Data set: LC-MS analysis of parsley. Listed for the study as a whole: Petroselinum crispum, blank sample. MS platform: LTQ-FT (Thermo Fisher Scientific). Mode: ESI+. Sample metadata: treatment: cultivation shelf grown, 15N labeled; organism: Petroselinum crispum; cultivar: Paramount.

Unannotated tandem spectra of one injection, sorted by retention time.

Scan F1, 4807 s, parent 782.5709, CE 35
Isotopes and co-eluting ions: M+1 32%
-----
(687.5291, 100)
(693.9281, 100)
(681.7177, 78)
(708.1840, 78)
(583.9981, 72)
(730.8978, 72)
(520.6408, 67)
(566.7940, 67)
(349.2132, 67)
(714.2379, 57)
(746.6667, 53)
(663.5110, 51)
(415.3831, 45)
(683.9294, 45)
(358.2776, 45)
(685.9022, 41)
(722.2907, 40)
(603.5477, 40)
(451.9649, 34)
(704.9055, 31)
-----

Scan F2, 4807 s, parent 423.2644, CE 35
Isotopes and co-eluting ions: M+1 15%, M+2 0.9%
-----
(387.2973, 100)
(405.2223, 80)
(327.3447, 8)
(261.2892, 6)
(386.2754, 3)
(377.3555, 3)
(145.0332, 3)
(369.3460, 2)
(395.3650, 2)
-----

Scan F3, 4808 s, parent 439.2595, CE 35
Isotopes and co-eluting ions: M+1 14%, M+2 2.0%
-----
(407.2902, 100)
(393.4041, 52)
(421.3319, 47)
(241.1227, 21)
(406.4922, 19)
(163.1087, 14)
(420.3580, 10)
(144.9470, 9)
(191.0970, 6)
(403.4344, 6)
(392.3612, 5)
(277.2735, 3)
(203.1790, 3)
(309.3655, 3)
(211.1226, 3)
(389.3810, 3)
(189.0316, 2)
-----

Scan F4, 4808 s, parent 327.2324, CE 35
-----
(309.1927, 100)
(177.1284, 25)
(189.0948, 13)
(191.1171, 11)
(203.1743, 11)
(163.0759, 9)
(175.0001, 7)
(136.9576, 7)
(213.1496, 7)
(217.1703, 6)
(227.1560, 6)
(231.0774, 6)
(129.0107, 6)
(151.0738, 6)
(291.2997, 5)
(271.2336, 5)
(245.1376, 4)
(243.1322, 4)
(281.1989, 4)
(257.1610, 4)
(142.9906, 4)
(155.0757, 3)
-----

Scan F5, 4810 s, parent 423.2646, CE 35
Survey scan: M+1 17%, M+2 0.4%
-----
(387.3593, 100)
(405.1935, 79)
(261.2912, 6)
(327.3531, 6)
(211.1297, 3)
(369.4138, 2)
(279.2597, 2)
(145.0559, 2)
(377.2837, 2)
-----

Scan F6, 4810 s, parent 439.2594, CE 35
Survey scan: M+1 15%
-----
(407.2999, 100)
(393.2587, 65)
(421.3397, 47)
(241.1213, 22)
(163.0854, 14)
(406.3022, 11)
(191.2410, 8)
(145.0263, 7)
(420.3590, 7)
(403.3983, 6)
(277.2481, 5)
(211.1379, 4)
(309.3219, 4)
(189.0129, 3)
(402.3017, 3)
(389.2237, 2)
-----

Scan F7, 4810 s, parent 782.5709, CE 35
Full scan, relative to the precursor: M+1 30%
-----
(764.4297, 100)
(622.1579, 66)
(765.5938, 40)
(722.3118, 31)
(501.4081, 30)
(493.2467, 29)
(255.0444, 26)
(723.4073, 24)
(491.7894, 22)
(449.3721, 22)
(340.9263, 20)
(671.5072, 20)
(434.8886, 20)
(502.5034, 19)
(631.5308, 17)
(522.1016, 16)
(555.4669, 16)
(505.9765, 16)
(653.4676, 16)
(736.2070, 14)
(614.4069, 14)
(437.3313, 13)
-----

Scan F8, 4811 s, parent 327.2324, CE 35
-----
(309.2189, 100)
(177.1199, 26)
(189.0916, 14)
(191.1446, 13)
(203.1323, 12)
(249.1980, 11)
(136.9763, 10)
(163.0937, 9)
(231.1288, 8)
(217.1850, 8)
(213.1333, 6)
(175.0855, 6)
(151.0265, 6)
(271.2481, 6)
(227.1667, 6)
(243.2344, 5)
(281.2998, 4)
(257.1905, 4)
(128.9756, 4)
(245.1227, 4)
(215.1076, 4)
(205.1522, 3)
-----

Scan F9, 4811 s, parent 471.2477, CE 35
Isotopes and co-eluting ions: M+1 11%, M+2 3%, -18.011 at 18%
-----
(430.0826, 100)
(453.2097, 82)
(217.8742, 52)
(448.4086, 16)
(447.7973, 13)
(373.2896, 10)
(233.9629, 9)
(412.3091, 8)
(415.2391, 7)
(280.2370, 7)
(283.1578, 6)
(467.4411, 6)
(456.2399, 6)
(351.2510, 5)
(325.0858, 5)
(248.9749, 5)
(355.1789, 5)
(253.1070, 5)
(384.3745, 4)
(439.2300, 4)
(233.1504, 4)
(425.3272, 4)
-----

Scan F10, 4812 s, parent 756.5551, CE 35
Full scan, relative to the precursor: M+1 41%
-----
(500.5224, 100)
(738.2949, 75)
(695.5656, 34)
(732.4963, 25)
(644.8347, 23)
(666.0818, 23)
(317.2466, 22)
(718.0976, 22)
(587.4686, 20)
(597.3842, 19)
(518.5981, 18)
(614.1844, 18)
(324.2625, 18)
(478.0579, 18)
(512.3635, 18)
(626.2857, 17)
(715.2523, 17)
(689.3102, 17)
(496.4511, 15)
(692.5361, 14)
(710.2576, 14)
(634.6530, 13)
-----

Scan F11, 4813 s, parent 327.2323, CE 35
-----
(309.2925, 100)
(177.1099, 29)
(189.1459, 18)
(203.1545, 17)
(191.1185, 13)
(217.0659, 12)
(163.0823, 9)
(137.0164, 9)
(231.0999, 8)
(271.2798, 8)
(151.1045, 8)
(243.1537, 8)
(249.1562, 8)
(175.0251, 7)
(213.1806, 7)
(215.1645, 6)
(257.2354, 6)
(245.1090, 5)
(227.1416, 5)
(285.1970, 5)
(108.9699, 4)
(128.9918, 4)
-----

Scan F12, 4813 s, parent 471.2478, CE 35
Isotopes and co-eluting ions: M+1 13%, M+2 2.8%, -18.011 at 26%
-----
(430.1316, 100)
(453.3649, 70)
(217.8772, 40)
(452.5346, 24)
(447.6985, 24)
(444.3744, 10)
(269.2338, 9)
(176.9207, 9)
(411.0560, 8)
(420.8892, 7)
(297.2652, 7)
(283.1898, 6)
(373.1690, 6)
(386.3410, 6)
(305.2201, 6)
(439.4841, 6)
(419.4904, 6)
(214.9070, 5)
(442.6866, 5)
(387.2659, 4)
(438.4658, 4)
(303.3366, 4)
-----
